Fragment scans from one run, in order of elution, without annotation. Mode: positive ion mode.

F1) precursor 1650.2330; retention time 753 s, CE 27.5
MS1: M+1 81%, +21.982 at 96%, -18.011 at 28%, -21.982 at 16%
peak_mz = [121.634, 131.209, 141.018, 146.982, 171.437, 184.074, 285.935, 301.222, 503.291, 927.689, 1050.062, 1305.525]
height = [122, 128, 121, 208, 135, 1000, 184, 160, 194, 213, 259, 247]

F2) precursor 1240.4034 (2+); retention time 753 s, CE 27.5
peak_mz = [174.695, 199.197, 540.870, 651.535, 652.540, 775.529, 776.532, 834.596, 835.601, 1211.356]
height = [69, 68, 100, 1000, 338, 524, 196, 583, 180, 112]

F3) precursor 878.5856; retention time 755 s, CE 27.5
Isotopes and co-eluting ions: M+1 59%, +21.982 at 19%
peak_mz = [66.920, 86.097, 91.953, 106.130, 146.982, 282.997, 289.113, 364.215, 551.500, 605.549, 627.532, 703.399, 751.527, 793.833, 810.601]
height = [81, 316, 299, 94, 1000, 118, 97, 117, 115, 180, 762, 107, 451, 121, 227]

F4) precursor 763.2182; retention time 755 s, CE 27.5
peak_mz = [86.097, 184.074, 185.077]
height = [31, 1000, 73]

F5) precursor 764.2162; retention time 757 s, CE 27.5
peak_mz = [86.097, 184.074, 185.077, 186.078]
height = [41, 1000, 162, 24]

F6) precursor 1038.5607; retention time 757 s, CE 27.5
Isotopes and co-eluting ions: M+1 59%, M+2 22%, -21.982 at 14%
peak_mz = [86.097, 91.953, 125.117, 146.982, 251.116, 298.965, 359.341, 419.346, 482.834, 629.684, 651.534, 775.523, 834.599]
height = [285, 758, 244, 528, 209, 200, 210, 244, 218, 255, 1000, 665, 547]

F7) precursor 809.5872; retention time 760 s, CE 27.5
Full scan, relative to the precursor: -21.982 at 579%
peak_mz = [86.097, 87.100, 90.954, 91.952, 146.982, 147.986, 184.074, 185.077, 193.908, 370.992, 604.536, 625.577, 626.501, 626.574, 750.560]
height = [391, 89, 47, 206, 1000, 89, 622, 98, 60, 55, 137, 102, 113, 412, 154]

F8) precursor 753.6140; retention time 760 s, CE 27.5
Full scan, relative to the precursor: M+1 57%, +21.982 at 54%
peak_mz = [91.952, 119.900, 127.851, 184.074, 270.087, 285.326, 420.152, 430.284, 474.426, 737.486, 749.961]
height = [224, 39, 42, 1000, 46, 50, 45, 50, 45, 44, 58]

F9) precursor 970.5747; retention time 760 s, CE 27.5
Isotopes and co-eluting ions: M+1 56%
peak_mz = [86.097, 91.952, 146.982, 164.941, 328.770, 651.531, 775.529, 906.398]
height = [379, 585, 651, 157, 165, 1000, 216, 202]

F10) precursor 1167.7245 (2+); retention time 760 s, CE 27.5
peak_mz = [210.056, 223.423, 233.374, 260.286, 392.456, 399.857, 422.883, 470.175, 611.115, 644.706, 651.541, 775.530, 834.598, 1150.541, 1171.787]
height = [183, 204, 205, 245, 246, 248, 260, 300, 260, 254, 687, 380, 486, 335, 1000]

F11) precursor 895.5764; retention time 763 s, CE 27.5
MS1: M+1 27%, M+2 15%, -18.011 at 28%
peak_mz = [86.097, 91.950, 99.976, 108.073, 146.982, 165.103, 185.207, 477.895, 512.254, 605.543, 627.529, 751.526, 810.592, 839.383]
height = [460, 773, 247, 224, 1000, 243, 233, 268, 253, 334, 684, 343, 513, 297]

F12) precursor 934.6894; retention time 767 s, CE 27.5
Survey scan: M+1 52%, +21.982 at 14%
peak_mz = [67.919, 81.070, 91.949, 146.982, 219.176, 575.505, 584.495]
height = [117, 180, 436, 231, 197, 1000, 152]

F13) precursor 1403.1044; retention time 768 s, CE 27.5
peak_mz = [146.982, 182.163, 300.363, 320.831, 601.516, 605.550, 627.534, 725.506, 733.442, 751.522, 810.602, 973.718, 1323.926]
height = [1000, 58, 69, 56, 126, 339, 828, 92, 55, 420, 394, 57, 62]

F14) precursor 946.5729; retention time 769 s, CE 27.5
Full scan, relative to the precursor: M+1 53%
peak_mz = [78.011, 86.097, 91.948, 91.955, 110.983, 116.116, 146.982, 323.734, 326.754, 463.016, 513.621, 605.549, 612.350, 627.533, 751.528, 810.591]
height = [51, 279, 247, 206, 68, 53, 1000, 57, 61, 63, 58, 256, 70, 772, 408, 325]

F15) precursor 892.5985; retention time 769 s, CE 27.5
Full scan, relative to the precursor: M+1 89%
peak_mz = [86.097, 91.949, 91.955, 146.982, 184.075, 212.901, 530.976, 544.949, 605.553, 627.536, 642.263, 751.525, 810.597]
height = [283, 248, 199, 1000, 181, 103, 95, 108, 237, 643, 117, 443, 427]

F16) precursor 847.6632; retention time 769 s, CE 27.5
peak_mz = [62.967, 91.948, 91.954, 177.844, 184.074, 260.847, 620.953]
height = [93, 209, 571, 121, 1000, 114, 138]

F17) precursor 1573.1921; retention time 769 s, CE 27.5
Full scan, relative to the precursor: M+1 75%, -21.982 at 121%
peak_mz = [146.982, 151.575, 184.074, 198.089, 211.222, 500.716, 579.533, 580.540, 601.517, 602.524, 605.556, 606.566, 627.534, 628.538, 725.514, 726.513, 751.530, 752.533, 784.586, 785.593, 810.603, 811.603, 1069.763, 1227.344, 1350.248, 1543.167]
height = [1000, 49, 729, 137, 54, 78, 160, 94, 349, 198, 243, 140, 507, 298, 339, 234, 270, 247, 378, 197, 284, 163, 100, 91, 95, 106]

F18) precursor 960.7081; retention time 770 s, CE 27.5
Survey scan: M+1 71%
peak_mz = [81.070, 91.949, 91.954, 146.983, 219.175, 330.285, 601.519, 627.533, 751.524, 810.598]
height = [223, 271, 212, 280, 275, 127, 1000, 269, 171, 162]

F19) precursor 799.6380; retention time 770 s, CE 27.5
peak_mz = [56.068, 86.096, 91.948, 91.954, 177.185, 184.074, 185.078, 373.865, 593.130]
height = [24, 40, 55, 42, 27, 1000, 131, 26, 28]

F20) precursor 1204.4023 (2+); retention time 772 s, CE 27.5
peak_mz = [198.089, 467.254, 605.552, 606.555, 627.534, 628.538, 751.527, 752.530, 810.600, 811.603]
height = [35, 42, 336, 108, 1000, 342, 747, 253, 944, 360]

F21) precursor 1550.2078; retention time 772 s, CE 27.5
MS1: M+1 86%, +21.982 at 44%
peak_mz = [184.074, 762.606, 788.619]
height = [1000, 29, 40]

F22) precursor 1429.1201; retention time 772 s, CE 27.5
peak_mz = [146.982, 180.022, 221.142, 354.117, 454.008, 497.146, 605.550, 606.551, 627.535, 628.537, 751.528, 752.526, 810.605, 811.601, 1186.078, 1250.340]
height = [1000, 43, 49, 45, 53, 50, 231, 256, 647, 513, 327, 223, 200, 240, 50, 49]

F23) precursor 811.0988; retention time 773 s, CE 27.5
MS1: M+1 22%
peak_mz = [81.070, 83.086, 86.097, 91.950, 95.086, 97.102, 146.982, 184.074, 265.254, 467.254, 605.553, 627.534, 628.538, 751.527]
height = [31, 26, 349, 79, 28, 28, 1000, 314, 22, 39, 199, 386, 33, 91]

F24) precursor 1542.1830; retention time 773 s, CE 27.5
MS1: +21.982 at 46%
peak_mz = [125.000, 184.074, 185.077, 206.845, 331.592, 778.677]
height = [39, 1000, 65, 22, 20, 21]

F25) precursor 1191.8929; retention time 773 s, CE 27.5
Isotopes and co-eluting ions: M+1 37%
peak_mz = [85.035, 86.097, 91.950, 146.982, 226.223, 248.163, 302.087, 313.891, 579.535, 601.520, 605.555, 627.532, 628.534, 751.524, 784.582, 810.599, 811.608, 926.959]
height = [56, 206, 314, 1000, 81, 77, 66, 67, 100, 126, 97, 303, 167, 248, 156, 173, 89, 80]

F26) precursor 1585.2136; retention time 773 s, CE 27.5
peak_mz = [112.268, 137.697, 146.982, 163.155, 166.995, 170.511, 184.074, 312.676, 384.758, 402.947, 482.423, 605.553, 627.540, 751.522, 810.599, 1008.600]
height = [68, 85, 522, 76, 87, 91, 1000, 102, 100, 104, 107, 243, 452, 223, 264, 143]

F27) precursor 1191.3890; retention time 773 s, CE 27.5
peak_mz = [86.097, 91.954, 146.982, 151.840, 155.092, 199.024, 298.327, 364.822, 373.994, 405.297, 605.549, 627.535, 628.538, 677.607, 776.925, 784.586, 810.596, 852.998]
height = [249, 485, 1000, 90, 112, 117, 95, 105, 113, 111, 210, 406, 127, 106, 118, 129, 251, 120]

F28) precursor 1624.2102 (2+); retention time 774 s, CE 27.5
peak_mz = [420.564, 445.675, 447.144, 496.275, 605.552, 627.533, 628.541, 631.566, 650.589, 651.593, 652.592, 653.543, 751.527, 752.532, 774.584, 775.583, 776.579, 777.548, 810.603, 811.602, 812.599, 833.658, 834.665, 835.654, 836.616, 837.617, 2662.232]
height = [100, 103, 95, 100, 299, 965, 344, 188, 360, 450, 167, 514, 700, 354, 187, 470, 390, 416, 1000, 495, 218, 187, 245, 199, 751, 143, 168]

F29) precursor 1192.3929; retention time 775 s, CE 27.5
peak_mz = [86.097, 91.952, 92.019, 146.982, 149.839, 152.150, 427.470, 627.533, 628.532, 725.507, 752.525, 1179.162]
height = [241, 443, 87, 1000, 99, 98, 126, 325, 166, 169, 136, 118]

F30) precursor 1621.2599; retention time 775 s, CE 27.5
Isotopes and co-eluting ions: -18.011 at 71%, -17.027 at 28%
peak_mz = [146.982, 184.073, 198.089, 435.669, 488.770, 528.020, 605.551, 610.593, 627.535, 650.587, 731.467, 751.528, 774.579, 810.602, 811.605, 833.650]
height = [229, 30, 33, 24, 23, 23, 102, 32, 264, 1000, 26, 194, 485, 187, 32, 163]

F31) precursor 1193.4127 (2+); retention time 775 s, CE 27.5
peak_mz = [184.074, 185.076, 186.076, 243.796, 247.646, 403.687, 448.286, 466.831, 605.555, 627.534, 628.540, 648.631, 666.645, 682.077, 751.524, 752.532, 788.617, 810.602, 811.604, 1016.436, 1176.722]
height = [1000, 27, 35, 27, 30, 40, 37, 43, 106, 266, 89, 110, 50, 47, 256, 64, 77, 272, 87, 44, 53]

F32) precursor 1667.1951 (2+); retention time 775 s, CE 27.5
peak_mz = [467.257, 605.552, 606.557, 627.534, 628.540, 751.528, 752.530, 802.629, 810.601, 811.604, 812.606, 988.381, 1432.243, 1598.213, 1599.201, 2233.611, 3223.793]
height = [23, 153, 68, 541, 240, 596, 243, 21, 1000, 573, 45, 22, 21, 36, 67, 27, 25]

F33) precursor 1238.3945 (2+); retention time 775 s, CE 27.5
peak_mz = [198.089, 467.259, 504.353, 605.554, 606.554, 627.429, 627.534, 628.537, 751.527, 752.531, 810.600, 811.604, 1275.236, 1598.218]
height = [22, 28, 22, 231, 80, 21, 675, 184, 657, 199, 1000, 344, 21, 56]

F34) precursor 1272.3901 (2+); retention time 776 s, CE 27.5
peak_mz = [228.987, 230.825, 332.793, 337.300, 605.554, 606.555, 606.934, 627.535, 628.541, 712.951, 749.793, 751.527, 752.534, 759.690, 810.601, 811.607, 812.605, 856.745, 1365.761, 2342.591]
height = [36, 31, 35, 36, 195, 88, 42, 675, 185, 46, 52, 612, 187, 46, 1000, 381, 65, 48, 61, 52]

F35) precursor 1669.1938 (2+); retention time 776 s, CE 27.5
peak_mz = [269.818, 298.144, 305.077, 560.870, 595.741, 606.559, 627.538, 628.538, 629.533, 751.526, 752.537, 753.538, 810.598, 811.604, 812.608, 813.610, 941.027, 2109.572]
height = [104, 120, 105, 142, 148, 181, 793, 654, 267, 639, 703, 417, 910, 1000, 642, 203, 160, 205]

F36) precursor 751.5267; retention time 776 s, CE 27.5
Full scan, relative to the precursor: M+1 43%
peak_mz = [91.947, 91.953, 146.982, 325.793, 605.548, 627.534]
height = [192, 565, 1000, 89, 188, 173]

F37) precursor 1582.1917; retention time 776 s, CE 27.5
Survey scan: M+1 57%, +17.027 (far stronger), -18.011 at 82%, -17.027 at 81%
peak_mz = [117.509, 125.001, 146.982, 184.074, 185.076, 186.079, 269.528, 356.206, 361.840, 392.228, 627.536, 628.545, 751.528, 810.602, 811.611, 1227.046]
height = [82, 96, 339, 1000, 168, 209, 117, 137, 137, 156, 518, 181, 227, 358, 174, 215]

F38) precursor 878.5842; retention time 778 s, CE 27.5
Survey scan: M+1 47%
peak_mz = [86.097, 91.952, 95.086, 146.982, 164.993, 467.256, 605.553, 627.534, 751.526, 810.600]
height = [299, 32, 27, 1000, 24, 39, 261, 684, 344, 283]

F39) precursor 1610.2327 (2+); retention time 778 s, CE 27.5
peak_mz = [226.045, 237.932, 259.567, 307.967, 339.606, 447.458, 605.551, 627.535, 628.541, 636.825, 650.587, 651.590, 751.528, 751.652, 752.528, 774.576, 775.579, 810.603, 810.749, 811.600, 833.653, 834.649, 1547.784, 1567.822, 3213.438]
height = [33, 32, 34, 41, 33, 37, 192, 657, 142, 50, 609, 143, 713, 65, 135, 530, 116, 1000, 66, 271, 375, 66, 57, 52, 60]

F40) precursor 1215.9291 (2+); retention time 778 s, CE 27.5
peak_mz = [198.089, 199.380, 309.131, 467.259, 507.488, 605.555, 606.562, 627.534, 628.533, 649.511, 650.587, 650.692, 651.595, 751.529, 752.533, 765.263, 774.580, 775.584, 810.600, 811.600, 833.653, 834.658, 1251.464, 1595.368]
height = [77, 21, 22, 37, 50, 190, 59, 716, 156, 33, 1000, 53, 299, 581, 232, 28, 740, 227, 787, 237, 419, 139, 30, 46]

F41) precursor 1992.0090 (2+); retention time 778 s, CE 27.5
peak_mz = [507.384, 605.554, 606.556, 627.534, 628.539, 650.590, 751.527, 752.531, 753.533, 774.575, 802.633, 810.601, 811.604, 812.621, 1598.215, 1599.249, 2847.708, 3163.729]
height = [33, 164, 39, 632, 151, 23, 594, 179, 32, 27, 48, 1000, 316, 36, 54, 63, 24, 21]

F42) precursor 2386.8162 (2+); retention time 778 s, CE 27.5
peak_mz = [433.151, 456.462, 506.367, 605.549, 627.533, 628.537, 751.527, 752.531, 810.600, 811.606, 1210.576, 1598.201, 1599.211, 3224.025]
height = [23, 28, 25, 123, 453, 75, 452, 63, 1000, 231, 36, 91, 54, 40]

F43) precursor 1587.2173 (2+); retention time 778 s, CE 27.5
peak_mz = [277.018, 300.411, 301.931, 324.870, 391.595, 423.037, 435.012, 504.348, 506.359, 513.204, 605.553, 606.557, 627.534, 628.537, 751.523, 752.532, 788.619, 789.621, 808.870, 810.600, 811.603, 812.616, 1164.109, 1488.822, 1502.879]
height = [64, 64, 73, 73, 90, 77, 87, 260, 154, 81, 238, 154, 861, 354, 610, 281, 462, 136, 94, 1000, 592, 132, 98, 94, 101]

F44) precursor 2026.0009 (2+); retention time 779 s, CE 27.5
peak_mz = [302.770, 467.257, 504.338, 605.550, 606.557, 627.535, 627.630, 628.538, 751.526, 751.646, 752.533, 810.601, 811.604, 812.605, 833.648, 1226.971, 1348.645, 1598.212, 1599.220]
height = [24, 26, 21, 122, 34, 437, 38, 122, 510, 31, 155, 1000, 381, 53, 34, 32, 28, 112, 48]

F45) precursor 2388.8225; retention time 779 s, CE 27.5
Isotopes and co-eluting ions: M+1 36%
peak_mz = [184.074, 198.089, 205.552, 205.571, 211.143, 467.251, 605.555, 606.556, 627.534, 628.539, 629.544, 740.635, 751.527, 752.531, 753.537, 810.600, 811.600, 812.614, 1019.329, 1229.238, 1565.899, 1619.458]
height = [406, 319, 64, 90, 69, 149, 295, 202, 1000, 547, 176, 109, 627, 485, 229, 904, 836, 263, 97, 134, 142, 112]

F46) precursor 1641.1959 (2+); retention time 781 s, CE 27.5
peak_mz = [233.585, 295.858, 305.735, 452.718, 582.736, 582.842, 583.601, 605.555, 627.538, 628.535, 650.588, 741.154, 751.528, 752.536, 774.588, 810.603, 811.611, 970.706, 976.255, 1312.038, 2030.344, 2689.593]
height = [104, 105, 104, 139, 143, 132, 135, 157, 570, 263, 184, 160, 760, 202, 136, 1000, 476, 134, 132, 145, 164, 183]

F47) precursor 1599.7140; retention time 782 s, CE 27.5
peak_mz = [125.000, 146.982, 147.985, 184.074, 188.009, 198.090, 265.253, 467.256, 605.552, 606.555, 627.534, 627.639, 628.537, 629.542, 751.527, 751.664, 752.530, 753.539, 788.627, 810.600, 811.604, 812.611]
height = [29, 975, 21, 823, 20, 118, 23, 55, 347, 255, 1000, 21, 792, 45, 607, 24, 505, 35, 22, 537, 514, 40]

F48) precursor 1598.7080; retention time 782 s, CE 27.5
peak_mz = [146.982, 184.074, 198.090, 467.255, 605.552, 606.555, 627.534, 628.538, 751.527, 752.528, 810.601, 811.604]
height = [609, 64, 69, 56, 339, 33, 1000, 85, 610, 63, 547, 73]

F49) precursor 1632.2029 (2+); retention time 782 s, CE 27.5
peak_mz = [247.717, 318.936, 359.687, 423.695, 467.254, 471.187, 473.550, 605.556, 606.561, 627.533, 628.540, 629.545, 751.530, 752.532, 810.600, 811.604, 812.609, 857.015, 1257.468, 1599.202]
height = [33, 33, 36, 34, 41, 36, 43, 168, 64, 583, 289, 48, 547, 245, 1000, 487, 65, 47, 44, 55]

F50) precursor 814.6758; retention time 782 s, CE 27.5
peak_mz = [86.097, 184.074, 185.077, 186.078]
height = [40, 1000, 47, 29]

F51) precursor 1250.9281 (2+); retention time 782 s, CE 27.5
peak_mz = [185.838, 196.896, 388.493, 605.557, 606.557, 627.535, 628.540, 650.586, 651.595, 674.800, 751.527, 752.537, 774.584, 775.588, 810.604, 811.604, 833.652, 834.656, 1031.566, 1112.923, 1734.684, 2286.501, 2371.051]
height = [57, 57, 80, 206, 100, 570, 324, 654, 360, 115, 556, 353, 528, 429, 1000, 609, 386, 228, 104, 97, 138, 125, 126]

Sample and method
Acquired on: Thermo Q Exactive Orbitrap
Run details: run type: pooled QC; chromatography: Reversed phase; Thermo Acclaim C30 (150 x 2.1mm,3um); material: Blood (plasma)
Dataset: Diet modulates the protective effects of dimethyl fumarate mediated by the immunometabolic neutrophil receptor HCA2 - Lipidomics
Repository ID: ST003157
